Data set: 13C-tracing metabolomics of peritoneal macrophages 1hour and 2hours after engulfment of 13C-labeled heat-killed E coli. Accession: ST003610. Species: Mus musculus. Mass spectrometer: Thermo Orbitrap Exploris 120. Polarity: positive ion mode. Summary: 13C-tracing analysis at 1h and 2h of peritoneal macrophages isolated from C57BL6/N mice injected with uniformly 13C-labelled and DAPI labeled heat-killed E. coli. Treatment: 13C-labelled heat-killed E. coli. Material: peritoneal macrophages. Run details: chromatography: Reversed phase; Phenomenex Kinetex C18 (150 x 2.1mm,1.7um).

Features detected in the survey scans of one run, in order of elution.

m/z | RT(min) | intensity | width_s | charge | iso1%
163.965 | 4.14 | 5.3e4 | 1 | - | -
247.468 | 4.14 | 4.8e4 | 5 | - | -
104.071 | 4.14 | 4.4e4 | 2 | - | -
115.968 | 4.14 | 4.0e4 | 4 | - | -
125.536 | 4.15 | 5.7e4 | 5 | - | -
261.465 | 4.15 | 4.3e4 | 2 | - | -
74.032 | 4.15 | 5.3e4 | 4 | - | -
167.977 | 4.15 | 4.1e4 | 18 | - | -
170.980 | 4.15 | 5.8e4 | 5 | - | -
202.011 | 4.15 | 5.8e4 | 1 | - | -
154.475 | 4.15 | 4.2e4 | 4 | - | -
101.012 | 4.16 | 1.1e5 | 3 | - | -
149.988 | 4.16 | 7.4e4 | 9 | - | -
172.996 | 4.16 | 6.9e4 | 9 | - | -
141.995 | 4.16 | 5.2e4 | 2 | - | -
154.986 | 4.16 | 7.8e4 | 1 | - | -
137.038 | 4.16 | 4.8e4 | 4 | - | -
141.955 | 4.16 | 4.6e4 | 2 | - | -
313.929 | 4.16 | 4.3e4 | 5 | - | -
199.991 | 4.16 | 4.0e4 | 5 | - | -
140.041 | 4.16 | 4.0e4 | 7 | - | -
102.509 | 4.17 | 6.3e4 | 9 | - | -
193.989 | 4.17 | 5.4e4 | 6 | - | -
181.988 | 4.17 | 4.8e4 | 2 | - | -
81.521 | 4.17 | 9.2e5 | 2 | - | -
288.892 | 4.17 | 5.0e4 | 6 | - | -
472.804 | 4.17 | 4.7e4 | 6 | - | -
102.533 | 4.17 | 4.7e4 | 2 | - | -
204.089 | 4.17 | 4.5e4 | 3 | - | -
96.515 | 4.17 | 4.5e4 | 7 | - | -
100.112 | 4.17 | 4.4e4 | 2 | - | -
161.050 | 4.17 | 4.1e4 | 4 | - | -
199.001 | 4.18 | 4.4e4 | 4 | - | -
87.004 | 4.18 | 7.1e5 | 12 | - | -
131.534 | 4.18 | 2.9e5 | 6 | - | -
169.977 | 4.19 | 6.6e5 | 9 | - | -
98.016 | 4.19 | 1.3e5 | 2 | - | -
78.500 | 4.19 | 6.9e4 | 3 | - | -
120.037 | 4.19 | 6.1e4 | 6 | - | -
194.982 | 4.19 | 5.3e4 | 9 | - | -
182.496 | 4.19 | 4.1e4 | 3 | - | -
101.012 | 4.19 | 8.2e4 | 3 | - | -
87.506 | 4.19 | 5.8e4 | 5 | - | -
199.181 | 4.19 | 5.5e4 | 7 | - | -
172.991 | 4.19 | 5.5e4 | 8 | - | -
195.993 | 4.19 | 5.6e5 | 4 | - | -
72.937 | 4.19 | 6.8e4 | 9 | - | -
117.025 | 4.19 | 4.4e4 | 4 | - | -
182.991 | 4.20 | 7.0e4 | 4 | - | -
100.932 | 4.20 | 5.2e4 | 6 | - | -
185.984 | 4.20 | 4.3e4 | 10 | - | -
154.994 | 4.20 | 7.0e4 | 4 | - | -
161.050 | 4.20 | 4.7e4 | 2 | - | -
127.972 | 4.21 | 4.6e4 | 3 | - | -
481.725 | 4.21 | 4.3e4 | 3 | - | -
69.495 | 4.22 | 4.6e4 | 2 | - | -
150.996 | 4.22 | 4.2e4 | 4 | - | -
209.013 | 4.22 | 4.1e4 | 2 | - | -
175.480 | 4.22 | 4.1e4 | 5 | - | -
97.969 | 4.23 | 6.5e4 | 2 | - | -
97.992 | 4.23 | 5.4e4 | 7 | - | -
365.194 | 4.23 | 4.1e4 | 3 | - | -
161.970 | 4.23 | 7.5e4 | 16 | - | -
77.999 | 4.24 | 9.8e5 | 2 | - | -
68.993 | 4.24 | 9.5e5 | 2 | - | -
90.507 | 4.24 | 8.8e5 | 1 | - | -
94.045 | 4.24 | 5.5e5 | 14 | - | -
91.505 | 4.24 | 3.1e5 | 14 | - | -
102.553 | 4.24 | 6.1e4 | 5 | - | -
185.989 | 4.24 | 5.7e4 | 5 | - | -
74.531 | 4.24 | 4.8e4 | 4 | - | -
115.964 | 4.24 | 5.5e5 | 2 | - | -
141.983 | 4.24 | 8.3e4 | 4 | - | -
91.009 | 4.24 | 6.3e4 | 7 | - | -
265.253 | 4.24 | 4.3e4 | 5 | - | -
143.959 | 4.25 | 8.6e4 | 2 | - | -
113.518 | 4.25 | 4.1e4 | 4 | - | -
116.524 | 4.25 | 2.0e5 | 8 | - | -
101.011 | 4.25 | 6.3e4 | 4 | - | -
182.981 | 4.25 | 4.3e4 | 3 | - | -
184.986 | 4.26 | 7.0e5 | 14 | - | -
195.993 | 4.26 | 5.0e5 | 4 | - | -
180.990 | 4.26 | 4.0e5 | 8 | - | -
89.011 | 4.26 | 1.0e5 | 2 | - | -
174.957 | 4.26 | 6.1e4 | 11 | - | -
68.993 | 4.27 | 7.6e5 | 3 | - | -
115.964 | 4.27 | 4.5e5 | 6 | - | -
143.959 | 4.27 | 9.9e4 | 2 | - | -
141.955 | 4.27 | 4.3e4 | 3 | - | -
133.975 | 4.28 | 7.5e4 | 9 | - | -
101.012 | 4.28 | 7.6e4 | 5 | - | -
98.984 | 4.28 | 5.0e4 | 8 | - | -
81.521 | 4.28 | 1.0e6 | 4 | - | -
141.114 | 4.29 | 2.6e5 | 21 | - | -
89.011 | 4.30 | 6.7e4 | 4 | - | -
195.993 | 4.32 | 4.0e5 | 2 | - | -
171.993 | 4.32 | 8.2e5 | 4 | - | -
176.972 | 4.32 | 8.1e5 | 4 | - | -
98.016 | 4.32 | 8.7e4 | 7 | - | -
90.507 | 4.33 | 7.3e5 | 4 | - | -
118.528 | 4.33 | 8.8e5 | 15 | - | -
101.012 | 4.33 | 7.6e4 | 2 | - | -
90.507 | 4.34 | 6.5e5 | 2 | - | -
181.996 | 4.35 | 7.7e4 | 2 | - | -
83.039 | 4.35 | 4.3e4 | 2 | - | -
195.993 | 4.36 | 3.9e5 | 4 | 1 | 5
77.999 | 4.36 | 7.6e5 | 6 | - | -
171.993 | 4.36 | 7.2e5 | 2 | - | -
101.012 | 4.36 | 9.0e4 | 3 | - | -
89.011 | 4.37 | 5.4e4 | 4 | - | -
176.972 | 4.37 | 7.9e5 | 2 | - | -
143.959 | 4.37 | 8.0e4 | 2 | - | -
158.965 | 4.38 | 5.5e4 | 2 | - | -
88.509 | 4.39 | 7.2e5 | 2 | - | -
171.993 | 4.39 | 7.0e5 | 3 | 1 | 5
109.023 | 4.41 | 5.5e5 | 2 | - | -
181.996 | 4.41 | 1.1e5 | 4 | - | -
81.521 | 4.42 | 1.0e6 | 2 | - | -
156.991 | 4.42 | 2.1e5 | 2 | - | -
120.526 | 4.42 | 4.2e4 | 12 | - | -
68.993 | 4.42 | 4.6e5 | 4 | - | -
186.956 | 4.42 | 1.0e6 | 3 | - | -
119.086 | 4.43 | 2.1e5 | 43 | - | -
119.528 | 4.43 | 9.2e4 | 21 | - | -
143.959 | 4.43 | 7.4e4 | 3 | - | -
133.975 | 4.43 | 5.2e4 | 4 | - | -
109.023 | 4.43 | 4.9e5 | 2 | - | -
119.029 | 4.43 | 7.0e4 | 2 | - | -
181.996 | 4.44 | 7.6e4 | 2 | - | -
101.011 | 4.44 | 6.0e4 | 5 | - | -
171.993 | 4.44 | 6.6e5 | 1 | - | -
202.078 | 4.45 | 8.6e5 | 4 | - | -
79.018 | 4.46 | 2.4e5 | 11 | - | -
186.956 | 4.47 | 9.2e5 | 2 | - | -
171.993 | 4.47 | 5.3e5 | 2 | - | -
109.023 | 4.47 | 3.8e5 | 10 | - | -
119.029 | 4.47 | 5.4e4 | 2 | - | -
68.993 | 4.48 | 3.8e5 | 3 | - | -
100.510 | 4.50 | 9.6e5 | 6 | - | -
82.537 | 4.50 | 6.9e5 | 43 | - | -
158.003 | 4.50 | 4.3e5 | 6 | - | -
70.013 | 4.50 | 2.7e5 | 10 | - | -
83.039 | 4.50 | 4.7e4 | 5 | - | -
186.956 | 4.51 | 9.3e5 | 4 | - | -
102.034 | 4.51 | 7.9e5 | 21 | - | -
184.986 | 4.51 | 4.4e5 | 11 | - | -
143.959 | 4.51 | 6.2e4 | 10 | - | -
202.078 | 4.52 | 8.5e5 | 2 | - | -
101.012 | 4.52 | 5.6e4 | 3 | - | -
159.969 | 4.54 | 1.0e6 | 7 | - | -
171.993 | 4.55 | 5.0e5 | 3 | - | -
119.029 | 4.55 | 4.2e4 | 1 | - | -
98.016 | 4.55 | 4.3e4 | 2 | - | -
73.532 | 4.56 | 1.3e5 | 8 | - | -
101.012 | 4.56 | 5.6e4 | 3 | - | -
119.029 | 4.57 | 4.4e4 | 2 | - | -
68.993 | 4.58 | 2.6e5 | 2 | - | -
112.520 | 4.58 | 6.3e4 | 4 | - | -
159.969 | 4.59 | 9.4e5 | 2 | - | -
181.996 | 4.59 | 7.0e4 | 3 | - | -
115.964 | 4.60 | 1.8e5 | 2 | - | -
171.993 | 4.60 | 4.7e5 | 8 | - | -
70.013 | 4.61 | 2.6e5 | 5 | - | -
97.515 | 4.63 | 7.2e5 | 2 | - | -
202.078 | 4.63 | 8.6e5 | 9 | - | -
121.065 | 4.65 | 1.4e5 | 27 | - | -
81.521 | 4.65 | 9.0e5 | 9 | - | -
68.993 | 4.65 | 2.6e5 | 9 | - | -
159.969 | 4.66 | 9.2e5 | 6 | - | -
112.018 | 4.66 | 5.9e5 | 5 | - | -
158.003 | 4.66 | 3.5e5 | 1 | - | -
195.993 | 4.66 | 3.1e5 | 1 | 1 | 7
186.956 | 4.67 | 9.6e5 | 4 | - | -
200.972 | 4.67 | 9.1e5 | 18 | - | -
90.507 | 4.67 | 4.9e5 | 3 | - | -
115.964 | 4.67 | 1.7e5 | 2 | - | -
485.812 | 4.67 | 1.1e5 | 1 | - | -
467.801 | 4.67 | 1.1e5 | 1 | - | -
181.996 | 4.67 | 8.3e4 | 4 | - | -
143.959 | 4.67 | 7.9e4 | 12 | - | -
112.520 | 4.67 | 6.6e4 | 2 | - | -
299.889 | 4.67 | 6.6e4 | 2 | - | -
317.900 | 4.67 | 6.1e4 | 1 | - | -
221.994 | 4.67 | 4.9e4 | 4 | - | -
228.020 | 4.67 | 4.2e4 | 1 | - | -
97.515 | 4.67 | 7.0e5 | 5 | - | -
87.004 | 4.68 | 6.2e5 | 9 | - | -
98.510 | 4.68 | 8.6e4 | 4 | - | -
112.520 | 4.69 | 5.8e4 | 2 | - | -
101.012 | 4.69 | 5.5e4 | 6 | - | -
186.956 | 4.69 | 8.4e5 | 4 | - | -
115.964 | 4.71 | 1.5e5 | 3 | - | -
181.996 | 4.71 | 8.1e4 | 4 | - | -
158.003 | 4.72 | 3.6e5 | 2 | - | -
82.537 | 4.73 | 6.7e5 | 6 | - | -
90.507 | 4.73 | 3.9e5 | 1 | - | -
119.029 | 4.74 | 4.2e4 | 3 | - | -
90.507 | 4.75 | 4.0e5 | 1 | - | -
97.515 | 4.75 | 6.3e5 | 9 | 1 | 2
115.964 | 4.75 | 1.5e5 | 2 | - | -
